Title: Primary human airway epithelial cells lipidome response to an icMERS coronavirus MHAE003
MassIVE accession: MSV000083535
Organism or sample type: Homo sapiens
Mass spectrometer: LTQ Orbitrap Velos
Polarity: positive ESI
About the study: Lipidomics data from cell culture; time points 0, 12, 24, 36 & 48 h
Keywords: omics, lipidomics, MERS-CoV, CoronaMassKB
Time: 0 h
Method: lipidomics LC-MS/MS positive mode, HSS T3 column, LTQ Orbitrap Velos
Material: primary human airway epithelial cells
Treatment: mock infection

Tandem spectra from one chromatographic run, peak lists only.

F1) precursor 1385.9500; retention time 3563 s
[310.1192]=21, [373.3184]=24, [431.4097]=21, [436.3603]=100, [467.6732]=64, [539.1244]=28, [604.1648]=21, [648.0067]=27
[688.7384]=28, [700.0558]=23, [707.1483]=26, [716.2911]=28, [777.9739]=23, [789.2133]=47, [793.8832]=29, [830.1405]=25
[934.9124]=22, [960.7673]=33, [964.7318]=21, [988.0719]=21, [993.2305]=24, [1005.6143]=37, [1047.2334]=37, [1052.4020]=26
[1061.7064]=21, [1091.4891]=28, [1139.5648]=22, [1143.3488]=32, [1145.7681]=30, [1167.9272]=54, [1187.2443]=33, [1226.2594]=28
[1306.0181]=22, [1324.7097]=76, [1339.1686]=50, [1380.0861]=40

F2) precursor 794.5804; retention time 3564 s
[376.8397]=5, [405.4006]=4, [589.8962]=7, [605.7615]=4, [608.7709]=12, [609.9082]=16, [631.8618]=5, [638.7796]=4
[652.6245]=16, [653.8946]=100, [663.5519]=7, [664.7736]=6, [671.9370]=16, [690.9404]=8, [720.9303]=8, [734.9111]=6
[735.7898]=83, [737.0923]=4, [751.7864]=67, [777.0750]=10

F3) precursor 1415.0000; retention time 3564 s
[334.7254]=40, [446.4133]=38, [489.3711]=26, [558.4353]=31, [624.6644]=24, [649.2767]=26, [655.6971]=25, [680.2018]=27
[687.9912]=24, [728.3468]=30, [739.0464]=25, [747.5175]=51, [760.9772]=36, [943.7999]=23, [991.8373]=31, [1017.1248]=37
[1039.7062]=30, [1059.5371]=35, [1128.4379]=35, [1175.8021]=47, [1179.5763]=42, [1180.2188]=26, [1181.3756]=24, [1188.6718]=22
[1201.4885]=29, [1205.0659]=38, [1238.0653]=100, [1245.9786]=35, [1294.0247]=22, [1296.4796]=36, [1329.2085]=36, [1335.9791]=38
[1380.0806]=42, [1381.5585]=85, [1388.7279]=66, [1393.6543]=38

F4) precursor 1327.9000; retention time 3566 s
[439.7125]=10, [495.5398]=35, [496.5642]=44, [497.7517]=9, [551.5203]=13, [552.4099]=14, [553.7174]=17, [607.6766]=28
[608.6614]=29, [609.7406]=14, [663.8134]=68, [664.7521]=100, [665.7400]=51, [666.5175]=7, [1008.1952]=7, [1226.1124]=6
[1275.9476]=8

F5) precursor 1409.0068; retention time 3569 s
[297.7466]=25, [345.1551]=29, [406.9852]=18, [448.8738]=25, [456.2769]=39, [472.0660]=28, [478.2571]=31, [607.3704]=19
[626.2343]=28, [657.0236]=47, [664.7159]=23, [679.1018]=20, [814.9351]=48, [817.3765]=17, [849.4346]=32, [879.0518]=18
[894.3622]=27, [1014.5199]=17, [1029.3152]=20, [1062.3347]=33, [1102.2418]=22, [1147.2367]=23, [1175.5359]=19, [1203.2880]=20
[1238.2594]=100, [1248.8691]=24, [1256.8088]=24, [1267.1593]=22, [1301.7991]=47, [1308.9240]=23, [1333.1582]=19, [1346.2346]=18
[1358.0125]=36, [1366.2538]=50, [1382.3429]=23, [1403.8213]=38

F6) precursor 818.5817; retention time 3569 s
[156.1379]=100, [184.0729]=40, [185.0765]=14, [186.0773]=12, [327.0725]=5, [551.3057]=4

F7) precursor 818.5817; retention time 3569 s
[184.1315]=12, [185.1310]=8, [186.2245]=5, [607.6873]=4, [632.1001]=5, [633.9209]=84, [663.6667]=100, [677.7449]=8
[759.9253]=6

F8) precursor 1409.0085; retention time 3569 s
[293.7952]=18, [341.3080]=17, [448.8692]=13, [471.2380]=12, [539.1328]=11, [730.7784]=20, [847.3566]=23, [858.1370]=14
[921.0132]=12, [937.7975]=17, [947.6091]=15, [957.5513]=16, [995.6857]=12, [1013.6951]=11, [1023.4517]=12, [1057.7295]=13
[1059.9940]=20, [1109.5126]=12, [1120.6135]=20, [1150.8708]=14, [1160.4092]=13, [1224.0302]=26, [1229.3558]=100, [1235.8269]=25
[1243.2175]=15, [1265.1407]=16, [1284.1317]=13, [1305.9504]=12, [1319.5641]=16, [1323.7964]=13, [1338.1095]=21, [1342.7361]=11
[1358.2773]=54, [1395.0797]=14, [1401.0264]=15, [1405.1619]=25

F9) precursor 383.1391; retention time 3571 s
[327.1996]=100, [327.8427]=12

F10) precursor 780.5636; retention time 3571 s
[184.2102]=21, [262.3167]=5, [355.8208]=4, [511.9442]=4, [549.8285]=5, [597.7063]=5, [600.9835]=5, [622.0771]=5
[639.3186]=20, [639.9373]=100, [647.7089]=4, [657.0388]=5, [663.6102]=13, [665.8741]=9, [720.9028]=8, [721.8484]=19
[735.7114]=5, [746.5986]=8, [748.9596]=4, [761.9521]=5, [762.9519]=48

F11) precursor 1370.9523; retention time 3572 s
[369.2661]=10, [372.2896]=11, [421.3557]=13, [434.8453]=11, [504.6167]=40, [524.7887]=9, [579.0376]=9, [693.3184]=14
[786.8518]=13, [788.8960]=100, [790.0649]=65, [791.5571]=15, [852.9061]=25, [959.9513]=9, [965.1411]=15, [974.9843]=12
[1003.2798]=23, [1006.6997]=8, [1052.7520]=11, [1060.3970]=10, [1106.2279]=11, [1115.8220]=13, [1201.4923]=9, [1210.6659]=11
[1218.3499]=9, [1219.8484]=8, [1255.3350]=11, [1259.7188]=11, [1263.8816]=18, [1286.6642]=14, [1304.1709]=12, [1305.4358]=29
[1312.9207]=10, [1331.3910]=12, [1347.9503]=9, [1349.4694]=11

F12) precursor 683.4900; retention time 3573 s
[186.0824]=23, [225.2629]=26, [244.1451]=9, [293.7902]=15, [334.0070]=16, [364.2918]=57, [383.2084]=12, [385.6830]=15
[391.0789]=14, [401.4893]=75, [427.4210]=36, [430.8828]=14, [438.7545]=24, [441.7347]=10, [442.8542]=16, [450.7259]=9
[454.9719]=60, [468.6746]=87, [469.3098]=17, [493.8011]=69, [500.1704]=16, [501.4254]=100, [502.7914]=24, [505.2151]=57
[553.6774]=29, [574.8688]=12, [577.3019]=9, [594.8732]=49, [608.5300]=17, [636.1650]=15, [636.9113]=63, [644.2927]=44
[655.2264]=79, [661.3771]=22, [664.9342]=39, [665.8250]=8

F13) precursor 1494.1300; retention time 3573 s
[605.7253]=67, [606.7424]=100, [607.7598]=50, [746.7811]=43, [747.8016]=61, [748.8250]=32

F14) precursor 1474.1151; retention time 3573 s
[605.7709]=100, [606.6001]=8, [728.8300]=54, [746.7482]=73, [969.2854]=5, [997.3055]=6

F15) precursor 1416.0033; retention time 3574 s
[409.9453]=12, [412.7653]=15, [442.0275]=14, [477.1104]=19, [595.8322]=26, [654.9780]=35, [666.1964]=17, [723.9453]=12
[779.2982]=31, [787.7415]=33, [796.2084]=16, [827.5410]=14, [854.1915]=48, [929.3002]=15, [970.5398]=13, [1002.5499]=13
[1050.0312]=18, [1058.9739]=12, [1071.4847]=88, [1081.3755]=26, [1155.7935]=100, [1168.7078]=22, [1174.5229]=18, [1181.0001]=15
[1201.5001]=18, [1212.8396]=14, [1214.6074]=13, [1313.7739]=17, [1333.6449]=22, [1343.4857]=16, [1345.4337]=20, [1355.8721]=23
[1362.7949]=14, [1378.2546]=19, [1404.0649]=15, [1413.3876]=12

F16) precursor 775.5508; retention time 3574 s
[120.9660]=11, [129.9024]=4, [164.0080]=11, [184.0728]=100, [216.2168]=4, [229.9770]=5, [255.2316]=7, [259.1958]=5
[260.7452]=4, [283.2626]=35, [311.2958]=5, [327.0806]=5, [351.6899]=4, [448.4769]=5, [495.2495]=14, [611.4208]=6
[649.8993]=4, [694.1747]=5, [694.6221]=5

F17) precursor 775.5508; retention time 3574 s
[184.1315]=48, [185.0112]=5, [284.2670]=5, [591.8812]=10, [634.8276]=6, [635.8074]=28, [653.8384]=13, [663.6302]=51
[733.7391]=100, [758.8480]=5

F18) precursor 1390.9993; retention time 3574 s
[266.1562]=31, [270.9645]=30, [392.2405]=97, [400.3492]=54, [409.3793]=44, [416.8532]=44, [494.8181]=34, [606.0377]=41
[626.3185]=43, [705.4668]=61, [727.5060]=65, [748.4155]=35, [792.2915]=34, [833.3591]=35, [882.4791]=52, [898.1932]=49
[935.0304]=34, [953.4453]=30, [994.0370]=39, [1014.8969]=50, [1043.1011]=39, [1111.9224]=31, [1126.0059]=37, [1149.0436]=31
[1169.3751]=78, [1196.2317]=92, [1196.9855]=49, [1198.9678]=32, [1201.1211]=49, [1207.2500]=45, [1267.1707]=30, [1279.1537]=31
[1286.4064]=100, [1290.9066]=51, [1345.3959]=40, [1373.1409]=49

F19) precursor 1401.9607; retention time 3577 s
[290.7001]=34, [380.8910]=39, [427.8606]=34, [512.1068]=25, [593.5292]=30, [621.1494]=23, [660.5342]=29, [662.8763]=22
[700.8433]=45, [707.0473]=43, [749.6765]=21, [816.1293]=100, [816.9872]=44, [817.9673]=59, [833.6876]=30, [842.0214]=22
[844.1493]=21, [883.8177]=39, [932.6130]=29, [936.1338]=38, [953.7822]=34, [1030.1013]=22, [1041.5472]=31, [1140.4507]=61
[1144.8787]=40, [1165.5352]=22, [1168.2361]=24, [1177.2239]=25, [1220.8872]=22, [1228.3484]=30, [1280.1449]=30, [1282.1371]=22
[1311.6895]=31, [1312.8112]=25, [1356.9796]=21, [1396.7059]=49

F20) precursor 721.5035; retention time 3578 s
[141.0075]=5, [184.2326]=100, [184.9955]=30, [189.9528]=7, [258.9208]=5, [348.0880]=8, [355.8177]=5, [389.1107]=18
[395.8515]=5, [418.3666]=7, [435.5112]=7, [449.1323]=18, [449.8484]=9, [460.5325]=6, [478.9783]=5, [482.8816]=6
[491.5271]=5, [497.6982]=7, [503.2102]=6, [516.3440]=6, [534.9573]=5, [567.1514]=8, [579.9459]=28, [619.8687]=11
[622.8896]=7, [625.7035]=5, [631.1215]=12, [637.6716]=8, [658.4440]=10, [663.8939]=23, [664.9426]=22, [677.0627]=5
[687.2941]=5, [701.1669]=5, [715.0547]=7, [717.5780]=6

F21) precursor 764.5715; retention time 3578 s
[184.1203]=32, [185.1883]=5, [579.8035]=5, [584.8171]=100, [586.8997]=7, [602.8769]=29, [663.7709]=22, [664.7389]=15
[665.5879]=24, [746.8672]=9

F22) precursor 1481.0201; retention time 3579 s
[364.3795]=25, [464.4495]=9, [583.0665]=9, [613.9363]=13, [633.3047]=11, [712.6639]=18, [728.2056]=10, [728.8364]=25
[755.0117]=34, [763.3758]=13, [811.3424]=9, [871.7217]=9, [893.2211]=17, [977.2831]=33, [978.2743]=12, [986.9182]=15
[993.2350]=15, [1045.5258]=16, [1077.1063]=28, [1168.6525]=9, [1202.3883]=18, [1216.9160]=22, [1225.8502]=12, [1282.3276]=16
[1298.0110]=24, [1308.8420]=9, [1360.4445]=9, [1364.2455]=24, [1366.7516]=9, [1380.8372]=10, [1386.2336]=13, [1400.0278]=10
[1401.0278]=100, [1411.4495]=13, [1449.1730]=12, [1464.9408]=12

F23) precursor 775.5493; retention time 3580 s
[113.1070]=14, [184.0729]=100, [185.0766]=16, [186.0771]=9, [224.2662]=4, [381.1046]=5, [495.2441]=9, [496.2425]=9
[631.4875]=5, [634.5754]=29

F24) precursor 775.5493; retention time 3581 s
[184.1280]=12, [606.8005]=4, [632.8016]=18, [633.8837]=25, [634.8108]=100, [663.7345]=6

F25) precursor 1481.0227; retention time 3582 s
[303.9557]=24, [326.8387]=36, [527.3525]=54, [546.3069]=25, [589.8504]=37, [605.7800]=70, [606.8496]=37, [677.4003]=51
[705.6999]=32, [717.6725]=24, [732.6443]=23, [745.8189]=34, [752.8894]=42, [754.7584]=43, [756.0002]=86, [763.6315]=46
[775.6736]=36, [784.6028]=31, [799.1592]=31, [929.9203]=25, [978.6956]=37, [1001.0051]=27, [1118.6364]=43, [1136.9550]=28
[1146.3312]=25, [1195.2679]=31, [1211.4969]=26, [1221.1388]=40, [1253.2922]=79, [1300.9102]=25, [1327.3389]=32, [1330.4403]=28
[1383.7806]=32, [1428.9535]=69, [1430.9872]=53, [1467.2557]=100

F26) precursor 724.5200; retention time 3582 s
[184.2307]=12, [309.3612]=4, [364.4265]=10, [386.3900]=5, [494.8713]=4, [503.5131]=7, [538.4376]=5, [582.8744]=5
[600.7205]=5, [605.8907]=8, [607.0705]=5, [650.6842]=5, [652.9890]=4, [663.7032]=62, [664.6847]=43, [665.7766]=100
[667.7920]=39, [668.7812]=10, [681.7788]=84, [705.8646]=13, [706.7557]=32, [707.8204]=5

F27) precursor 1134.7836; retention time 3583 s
[333.2758]=36, [344.7944]=35, [388.4761]=40, [413.7662]=53, [488.2540]=39, [516.5327]=43, [602.8652]=72, [629.8668]=59
[632.7727]=35, [646.5170]=88, [652.3788]=42, [655.0261]=32, [679.9005]=47, [694.4720]=32, [707.0273]=38, [718.3233]=37
[756.8590]=34, [815.8679]=46, [837.6230]=60, [845.9928]=49, [862.1185]=100, [898.1364]=51, [905.2529]=37, [913.3054]=36
[963.6060]=41, [1016.7363]=92, [1023.2294]=35, [1058.8475]=48, [1066.6310]=31, [1068.8607]=37, [1089.1722]=80, [1094.9249]=32
[1098.8114]=79, [1099.4791]=38, [1117.1449]=41, [1119.0334]=70

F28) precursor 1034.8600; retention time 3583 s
[352.6519]=100, [354.6557]=37, [366.1828]=13, [373.3682]=25, [374.4193]=11, [418.8259]=10, [474.4473]=9, [510.0634]=8
[592.7464]=9, [601.5491]=7, [613.7004]=8, [658.0055]=15, [665.0667]=21, [665.7886]=13, [694.6600]=10, [709.4736]=12
[716.7539]=14, [722.3890]=11, [729.4485]=10, [775.1387]=8, [786.1761]=10, [789.9907]=22, [794.7930]=10, [801.2737]=9
[834.7585]=13, [853.3199]=10, [871.9835]=13, [874.1753]=14, [898.7235]=9, [917.5568]=23, [936.9913]=25, [963.9724]=11
[988.3267]=9, [1017.2347]=51, [1020.4319]=12, [1023.8842]=13

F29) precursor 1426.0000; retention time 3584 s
[358.6940]=17, [384.7625]=32, [412.2669]=21, [474.1428]=18, [540.8528]=29, [544.2371]=22, [663.0608]=26, [702.5103]=16
[789.0127]=69, [815.0082]=100, [815.9158]=16, [842.9880]=73, [849.4504]=28, [859.0975]=24, [912.8561]=16, [934.0372]=24
[958.3228]=27, [971.7443]=17, [1007.5920]=17, [1018.5261]=17, [1021.0399]=14, [1048.5573]=20, [1107.2988]=19, [1110.6328]=37
[1158.4834]=26, [1168.4567]=22, [1213.1564]=29, [1224.3862]=20, [1275.6224]=24, [1277.1224]=15, [1281.4740]=30, [1334.8359]=71
[1337.5604]=15, [1350.5372]=44, [1373.2645]=31, [1377.9563]=33

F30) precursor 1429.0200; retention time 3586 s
[280.1638]=19, [281.8661]=14, [294.7909]=14, [451.2348]=16, [475.9776]=14, [541.0072]=18, [590.5341]=29, [632.0736]=21
[815.9758]=43, [816.8605]=18, [853.0563]=20, [854.3895]=30, [882.2438]=46, [927.3058]=28, [973.4843]=21, [978.1401]=14
[1015.3594]=36, [1016.8411]=21, [1021.6051]=14, [1025.8217]=35, [1089.9821]=28, [1094.5809]=57, [1113.4399]=14, [1125.2524]=43
[1143.3597]=33, [1175.6372]=18, [1198.6631]=22, [1207.9631]=14, [1314.2573]=36, [1324.5062]=25, [1337.4167]=14, [1341.8351]=22
[1369.6744]=17, [1396.4009]=100, [1416.7546]=36, [1424.9796]=88

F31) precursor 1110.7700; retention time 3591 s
[317.9872]=30, [325.2576]=51, [383.7521]=30, [389.3395]=66, [397.4462]=56, [412.2006]=28, [459.5139]=61, [502.4398]=27
[519.4023]=33, [522.4911]=54, [523.2088]=27, [553.2748]=31, [564.0498]=27, [624.6936]=33, [715.8687]=66, [738.5614]=28
[759.9344]=30, [770.9755]=34, [843.2039]=26, [851.5701]=32, [903.2080]=29, [926.2816]=28, [969.3290]=32, [998.2076]=44
[999.2606]=71, [1010.4521]=29, [1016.0376]=100, [1023.7546]=29, [1067.0684]=47, [1093.2090]=58, [1093.8223]=29, [1094.7086]=26
[1096.0569]=63, [1105.2383]=30, [1107.8716]=36, [1108.7703]=41

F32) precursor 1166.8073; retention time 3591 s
[285.7285]=28, [311.3110]=24, [388.3830]=54, [399.6770]=45, [534.6776]=70, [598.7769]=30, [602.7019]=39, [605.7539]=32
[680.3976]=54, [681.1140]=93, [682.3772]=36, [701.7071]=24, [729.7830]=41, [741.7047]=66, [752.0437]=75, [766.1443]=31
[767.9342]=49, [773.6105]=33, [807.0194]=23, [811.8102]=44, [814.0422]=27, [872.0682]=29, [909.9183]=45, [967.9509]=22
[972.7765]=23, [985.9895]=53, [987.2781]=100, [1002.9955]=51, [1004.1517]=46, [1005.3745]=45, [1014.0414]=45, [1036.4897]=48
[1087.0878]=27, [1091.1187]=55, [1149.0594]=74, [1149.6929]=80

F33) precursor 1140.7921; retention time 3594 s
[228.7946]=8, [311.3414]=100, [401.1774]=7, [423.2812]=10, [439.3842]=7, [450.7864]=12, [456.2830]=15, [488.4473]=7
[529.9404]=20, [538.5101]=8, [542.9565]=8, [580.2618]=12, [654.3196]=6, [654.9821]=7, [681.9725]=20, [713.2985]=7
[747.2455]=16, [790.1416]=8, [802.9877]=13, [814.1515]=13, [816.9971]=28, [836.8184]=13, [843.5757]=16, [888.8243]=8
[970.9854]=11, [979.1427]=43, [986.3778]=7, [1042.1396]=18, [1060.3453]=45, [1089.0990]=10, [1095.1018]=11, [1105.6680]=7
[1121.5747]=12, [1124.1281]=12, [1129.8207]=11, [1133.3210]=10

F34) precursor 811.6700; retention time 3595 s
[184.2116]=100, [628.7548]=6, [670.8805]=8, [751.8052]=5, [752.7932]=34, [793.9895]=24

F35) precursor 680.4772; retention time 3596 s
[624.5750]=8, [644.9810]=7, [662.9515]=100, [663.8169]=35

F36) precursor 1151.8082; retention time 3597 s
[319.7960]=32, [421.5170]=24, [470.1922]=29, [479.9346]=30, [522.8246]=24, [544.4542]=68, [548.7753]=52, [563.9490]=31
[569.4569]=79, [584.8616]=31, [663.9921]=74, [666.0517]=31, [718.6829]=24, [773.9969]=29, [777.5179]=77, [809.1499]=36
[828.4237]=33, [832.3818]=39, [853.8684]=25, [885.2629]=67, [894.2753]=23, [910.9884]=27, [977.0417]=27, [983.0165]=56
[990.0253]=94, [990.8905]=56, [1008.2412]=27, [1040.3748]=100, [1066.2157]=26, [1090.3229]=28, [1098.3019]=35, [1102.9343]=44
[1108.4344]=29, [1123.4286]=34, [1134.0640]=42, [1134.8223]=23

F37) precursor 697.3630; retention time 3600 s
[340.1001]=32, [566.7715]=19, [641.6023]=7, [678.8148]=12, [680.3655]=100

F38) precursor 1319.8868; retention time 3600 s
[397.6975]=19, [414.4809]=19, [473.4072]=20, [573.7583]=23, [605.7484]=26, [611.9169]=21, [629.7543]=21, [630.9044]=20
[660.8668]=20, [673.4717]=18, [680.9089]=17, [689.6301]=18, [715.6562]=42, [727.9606]=34, [793.0110]=40, [864.8547]=17
[889.8759]=19, [940.7292]=26, [941.5300]=19, [957.2716]=23, [1027.1322]=21, [1028.2979]=76, [1029.1178]=93, [1117.1414]=60
[1194.2192]=26, [1200.3417]=29, [1207.2444]=100, [1208.1931]=67, [1211.4196]=38, [1221.4749]=17, [1232.8088]=39, [1254.6549]=21
[1261.1403]=19, [1288.9065]=20, [1305.9500]=39, [1312.0635]=17

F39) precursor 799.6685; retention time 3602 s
[184.1554]=100, [185.1487]=19, [659.7869]=9, [782.8624]=24

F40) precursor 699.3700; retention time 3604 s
[340.2212]=12, [341.2674]=7, [342.1553]=14, [567.9835]=5, [568.9244]=9, [681.7143]=52, [682.6537]=100
